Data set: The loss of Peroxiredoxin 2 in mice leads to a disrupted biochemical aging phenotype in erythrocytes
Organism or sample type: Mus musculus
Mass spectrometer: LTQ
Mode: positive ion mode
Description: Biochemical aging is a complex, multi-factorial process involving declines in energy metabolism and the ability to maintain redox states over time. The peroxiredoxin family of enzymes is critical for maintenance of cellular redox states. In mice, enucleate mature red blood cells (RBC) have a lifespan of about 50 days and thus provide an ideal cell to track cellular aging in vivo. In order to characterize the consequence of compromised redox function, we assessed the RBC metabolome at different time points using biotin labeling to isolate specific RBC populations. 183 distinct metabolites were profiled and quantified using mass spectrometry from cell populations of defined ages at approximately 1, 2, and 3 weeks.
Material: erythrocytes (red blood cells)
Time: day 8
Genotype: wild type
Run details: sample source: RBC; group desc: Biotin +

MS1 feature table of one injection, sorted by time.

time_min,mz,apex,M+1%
5.77,763.5,5.1e4,-
5.77,364.2,3.0e4,-
5.77,809.6,2.9e4,-
5.77,830.6,2.6e4,69
5.77,349.3,2.0e4,-
5.77,843.2,2.0e4,-
5.77,365.4,1.8e4,-
5.77,381.4,1.4e4,-
5.77,309.3,1.2e4,-
5.77,716.5,1.1e4,-
5.77,862.5,1.1e4,-
5.77,568.5,1.1e4,-
5.77,438.3,1.1e4,-
5.77,463.3,8.2e3,-
5.78,481.9,4.2e4,-
5.78,204.2,3.7e4,-
5.78,445.4,3.6e4,29
5.78,320.2,2.8e4,-
5.78,825.1,2.7e4,-
5.78,838.7,2.6e4,-
5.78,160.3,1.9e4,-
5.78,502.3,1.7e4,-
5.78,336.3,1.6e4,-
5.78,131.2,1.4e4,-
5.78,158.2,1.3e4,-
5.78,222.3,1.3e4,-
5.78,342.5,1.2e4,-
5.78,334.8,1.0e4,-
5.78,673.3,8.8e3,-
5.78,630.3,8.2e3,-
5.78,746.5,7.5e3,-
5.78,824.5,3.8e4,-
5.78,678.4,3.4e4,61
5.78,402.4,2.4e4,-
5.78,890.7,1.5e4,-
5.78,481.3,1.3e4,-
5.78,265.3,1.3e4,-
5.78,534.4,1.1e4,-
5.78,248.1,9.4e3,-
5.78,955.3,9.3e3,-
5.78,294.2,8.3e3,-
5.79,467.3,4.9e4,-
5.79,841.0,4.2e4,-
5.79,436.0,3.5e4,-
5.79,386.2,3.2e4,-
5.79,842.4,2.2e4,-
5.79,177.0,1.8e4,-
5.79,433.3,1.8e4,-
5.79,608.4,1.3e4,-
5.79,872.4,1.2e4,-
5.79,290.1,1.1e4,-
5.79,291.2,1.1e4,-
5.79,263.3,8.4e3,-
5.79,636.2,7.9e3,-
5.80,498.3,3.0e4,-
5.80,168.1,3.0e4,-
5.80,528.2,2.2e4,-
5.80,532.2,2.1e4,-
5.80,764.6,1.4e4,-
5.80,847.6,1.4e4,-
5.80,842.9,1.1e4,-
5.80,219.2,1.1e4,-
5.80,146.3,9.2e3,-
5.80,526.0,6.9e4,37
5.80,442.3,2.2e4,-
5.80,585.1,1.9e4,-
5.80,273.2,1.7e4,-
5.80,873.6,1.6e4,-
5.80,663.3,1.5e4,-
5.80,403.6,1.3e4,-
5.80,828.7,1.3e4,-
5.80,859.8,1.3e4,-
5.80,179.2,1.3e4,-
5.80,754.7,1.2e4,-
5.80,153.2,1.2e4,-
5.80,507.5,1.0e4,-
5.80,959.6,8.4e3,-
5.80,710.8,8.1e3,-
5.80,587.1,7.2e3,-
5.81,410.6,4.8e4,-
5.81,871.1,2.5e4,-
5.81,860.3,2.3e4,-
5.81,377.3,2.2e4,-
5.81,431.3,1.6e4,-
5.81,298.3,1.6e4,-
5.81,480.3,1.5e4,-
5.81,133.1,1.4e4,-
5.81,366.3,1.4e4,-
5.81,289.1,1.3e4,-
5.81,274.2,1.2e4,-
5.81,540.5,1.1e4,-
5.81,593.4,7.1e3,-
5.82,869.1,5.0e4,51
5.82,362.1,3.7e4,-
5.82,202.1,3.5e4,-
5.82,854.2,2.8e4,-
5.82,538.0,2.6e4,-
5.82,175.1,2.1e4,-
5.82,891.5,1.4e4,-
5.82,162.1,1.3e4,-
5.82,475.5,1.3e4,-
5.82,303.4,1.3e4,-
5.82,221.3,1.1e4,-
5.82,652.4,7.9e3,-
5.82,293.1,7.6e3,-
5.82,200.9,4.2e4,-
5.82,734.4,3.1e4,-
5.82,853.4,2.7e4,-
5.82,278.3,2.1e4,-
5.82,425.6,2.0e4,-
5.82,297.1,1.8e4,-
5.82,136.2,1.7e4,-
5.82,851.4,1.4e4,-
5.82,827.6,1.3e4,-
5.82,260.2,1.2e4,-
5.82,443.2,1.1e4,-
5.82,635.6,1.0e4,-
5.82,249.2,9.7e3,-
5.82,905.8,9.6e3,-
5.82,235.1,9.4e3,-
5.82,919.7,9.3e3,-
5.82,505.5,7.9e3,-
5.82,549.3,7.1e3,-
5.83,195.0,2.8e4,-
5.83,672.2,1.9e4,-
5.83,821.4,1.7e4,-
5.83,799.0,1.6e4,-
5.83,686.4,1.5e4,-
5.83,233.2,1.1e4,-
5.83,220.1,9.1e3,-
5.83,722.2,6.7e3,-
5.84,900.5,2.0e4,-
5.84,874.4,1.9e4,-
5.84,217.1,1.8e4,-
5.84,187.1,1.7e4,-
5.84,540.1,1.3e4,-
5.84,157.2,1.2e4,-
5.84,610.3,1.2e4,-
5.84,556.3,9.7e3,-
5.84,464.1,9.4e3,-
5.84,616.1,8.5e3,-
5.85,375.3,4.1e4,-
5.85,604.7,3.4e4,51
5.85,129.1,3.0e4,-
5.85,224.2,2.1e4,-
5.85,114.2,1.9e4,-
5.85,212.2,1.9e4,-
5.85,225.2,1.8e4,-
5.85,538.4,1.6e4,-
5.85,598.3,1.5e4,-
5.85,606.3,1.5e4,-
5.85,689.6,1.4e4,-
5.85,214.2,1.4e4,-
5.85,539.7,1.3e4,-
5.85,586.4,1.3e4,-
5.85,318.2,1.3e4,-
5.85,859.5,1.1e4,-
5.85,342.3,1.1e4,-
5.85,118.2,9.6e3,-
5.85,374.0,5.7e4,-
5.85,897.5,4.6e4,48
5.85,369.4,4.1e4,-
5.85,357.2,3.6e4,-
5.85,234.1,3.4e4,-
5.85,373.3,3.0e4,-
5.85,867.1,2.9e4,-
5.85,206.2,2.3e4,-
5.85,379.4,2.1e4,-
5.85,239.2,2.0e4,-
5.85,314.7,1.4e4,-
5.85,725.5,1.4e4,-
5.85,227.2,1.3e4,-
5.85,104.2,1.3e4,-
5.85,828.4,1.3e4,-
5.85,321.3,1.2e4,-
5.85,646.2,1.1e4,-
5.85,555.3,9.7e3,-
5.85,588.7,7.0e3,-
5.85,698.1,7.0e3,-
5.86,284.4,4.9e4,-
5.86,387.4,2.9e4,-
5.86,609.8,2.2e4,-
5.86,336.9,2.2e4,-
5.86,210.2,2.2e4,-
5.86,882.8,2.2e4,37
5.86,100.2,2.1e4,-
5.86,186.2,2.0e4,-
5.86,889.6,1.9e4,-
5.86,554.3,1.6e4,-
5.86,797.7,1.6e4,-
5.86,626.3,1.4e4,-
5.86,600.4,1.4e4,-
5.86,885.4,1.3e4,80
5.86,668.3,1.3e4,-
5.86,156.2,1.2e4,-
5.86,176.1,1.1e4,-
5.86,253.2,1.1e4,-
5.86,559.7,1.1e4,-
5.86,269.3,1.0e4,-
5.86,226.1,1.0e4,-
5.86,567.5,1.0e4,-
5.86,424.2,9.6e3,-
5.86,844.7,8.6e3,-
5.86,611.3,7.5e3,-
5.86,275.2,7.4e3,-
5.86,448.5,7.2e3,-
5.86,637.7,7.2e3,-
5.87,454.0,5.9e4,-
5.87,623.8,3.8e4,-
5.87,477.9,3.3e4,27
5.87,765.8,3.1e4,-
5.87,791.5,3.0e4,-
5.87,376.2,2.9e4,-
5.87,890.0,2.7e4,-
5.87,272.2,2.0e4,-
5.87,255.2,2.0e4,-
5.87,882.1,1.8e4,-
5.87,848.4,1.7e4,75
5.87,437.4,1.5e4,-
5.87,301.3,1.5e4,-
5.87,380.3,1.4e4,-
5.87,189.1,1.4e4,-
5.87,754.5,1.4e4,-
5.87,194.3,1.3e4,-
5.87,250.2,1.2e4,-
5.87,247.2,1.2e4,-
5.87,677.3,1.2e4,-
5.87,756.4,1.2e4,-
5.87,865.8,9.7e3,-
5.87,702.1,8.7e3,-
5.87,329.6,3.5e4,-
5.87,601.5,3.1e4,23
5.87,829.7,2.6e4,-
5.87,899.9,2.5e4,-
5.87,890.6,2.4e4,-
5.87,591.5,1.8e4,-
5.87,218.1,1.7e4,-
5.87,482.2,1.6e4,-
5.87,901.5,1.5e4,-
5.87,276.3,1.0e4,-
5.87,243.2,1.0e4,-
5.87,884.1,1.0e4,-
5.87,565.6,1.0e4,-
5.87,521.3,9.5e3,-
5.87,612.2,9.4e3,-
5.87,647.8,9.1e3,-
5.87,145.2,8.3e3,-
5.87,105.1,8.1e3,-
5.88,435.4,4.0e4,-
5.88,172.3,2.2e4,-
5.88,816.8,1.9e4,-
5.88,215.1,1.9e4,-
5.88,459.3,1.9e4,-
5.88,312.4,1.7e4,-
5.88,427.3,1.7e4,-
5.88,259.2,1.6e4,-
5.88,821.0,1.6e4,-
5.88,697.4,1.6e4,-
5.88,236.2,1.6e4,-
5.88,240.2,1.5e4,-
5.88,877.5,1.3e4,-
5.88,678.5,1.2e4,-
5.88,271.2,1.2e4,-
5.88,724.3,8.5e3,-
5.88,916.5,7.4e3,-
5.89,675.3,4.0e4,37
5.89,926.5,3.8e4,70
5.89,510.3,3.7e4,36
5.89,166.1,3.6e4,-
5.89,196.1,2.8e4,-
5.89,771.4,2.2e4,49
5.89,579.6,2.0e4,-
5.89,558.4,1.8e4,-
5.89,858.6,1.6e4,-
5.89,911.3,1.2e4,-
5.89,566.3,1.2e4,-
5.89,237.1,1.1e4,-
5.89,434.2,1.1e4,-
5.89,274.2,1.1e4,-
5.89,127.2,1.0e4,-
5.89,248.1,1.0e4,-
5.89,710.6,1.0e4,-
5.89,346.5,9.9e3,-
5.89,293.3,8.5e3,-
5.89,644.0,8.0e3,-
5.89,134.2,6.9e3,-
5.89,825.2,6.2e4,79
5.89,801.6,5.9e4,-
5.89,405.4,5.3e4,-
5.89,826.5,4.6e4,40
5.89,422.2,4.2e4,43
5.89,503.5,3.8e4,31
5.89,867.5,3.6e4,-
5.89,436.4,3.5e4,-
5.89,535.5,2.0e4,-
5.89,896.7,2.0e4,-
5.89,520.4,1.9e4,-
5.89,537.9,1.8e4,-
5.89,557.3,1.6e4,-
5.89,336.3,1.5e4,-
5.89,350.3,1.0e4,-
5.89,515.8,8.4e3,-
5.89,525.6,8.0e3,-
5.89,630.4,7.7e3,-
5.90,801.0,6.3e4,-
5.90,421.8,4.4e4,-
5.90,491.5,3.8e4,-
5.90,902.6,1.6e4,-
5.90,793.6,1.6e4,-
5.90,378.4,1.5e4,-
5.90,466.0,1.4e4,-
5.90,625.4,1.4e4,-
5.90,513.4,1.2e4,-
5.90,481.2,1.1e4,-
5.90,262.2,1.0e4,-
5.90,978.1,7.9e3,-
5.90,614.2,7.7e3,-
5.91,794.6,4.0e4,-
5.91,777.6,2.7e4,49
5.91,464.1,2.3e4,-
5.91,776.6,2.0e4,-
5.91,404.4,1.9e4,-
5.91,817.9,1.9e4,-
5.91,216.2,1.5e4,-
5.91,752.5,1.2e4,-
5.91,729.1,9.4e3,-
5.91,605.8,8.2e3,-
5.91,824.6,3.6e4,-
5.91,776.0,1.3e4,-
5.91,471.7,1.2e4,-
5.91,231.2,1.1e4,-
5.91,242.3,1.1e4,-
5.91,141.2,8.7e3,-
5.91,113.2,8.2e3,-
5.91,252.1,6.9e3,-
5.92,371.2,2.0e4,-
5.92,911.9,1.2e4,-
5.92,644.8,1.1e4,-
5.92,334.2,9.3e3,-
5.92,878.7,9.2e3,-
5.93,410.0,2.0e4,-
5.93,476.2,1.3e4,-
5.93,679.3,1.0e4,-
5.93,381.5,9.7e3,-
5.93,861.7,8.2e3,-
5.93,859.9,7.2e3,-
5.93,689.4,6.9e3,-
5.93,547.6,2.3e4,-
5.93,306.3,1.3e4,-
5.93,928.0,1.2e4,-
5.93,361.3,1.1e4,-
5.93,317.2,1.1e4,-
5.93,437.0,9.3e3,-
5.93,448.2,8.0e3,-
5.94,548.3,2.6e4,-
5.94,643.3,2.4e4,-
5.94,838.8,1.5e4,-
5.94,148.4,1.4e4,-
5.94,849.2,1.1e4,-
5.94,846.4,7.8e3,-
5.94,381.2,7.6e3,-
5.94,423.4,6.9e3,-
5.95,779.9,2.8e4,-
5.95,955.6,2.0e4,62
5.95,422.2,1.5e4,-
5.95,478.0,1.3e4,-
5.95,222.3,1.0e4,-
5.95,220.3,1.0e4,-
5.95,309.2,8.4e3,-
5.95,128.3,7.2e3,-
5.95,383.5,4.6e4,-
5.95,166.1,2.8e4,-
5.95,183.2,1.7e4,-
5.95,190.2,1.2e4,-
5.96,149.0,3.5e4,-
5.96,925.4,2.0e4,-
5.96,290.1,1.6e4,-
5.96,940.7,1.5e4,-
5.96,362.2,1.4e4,-
5.96,170.2,1.2e4,-
5.96,352.3,1.1e4,-
5.96,388.3,1.1e4,-
5.96,349.2,1.1e4,-
5.96,718.5,1.0e4,-
5.96,311.2,9.0e3,-
5.96,347.4,8.1e3,-
5.97,180.3,6.2e4,-
5.97,716.4,4.3e4,-
5.97,184.2,1.9e4,-
5.97,834.4,1.9e4,-
5.97,477.6,1.7e4,-
5.97,298.4,1.4e4,-
5.97,375.7,1.3e4,-
5.97,228.1,1.1e4,-
5.97,644.5,9.2e3,-
5.97,740.4,7.0e3,-
5.98,835.5,4.8e4,-
5.98,723.4,2.4e4,-
5.98,844.5,1.9e4,-
5.98,507.5,1.4e4,-
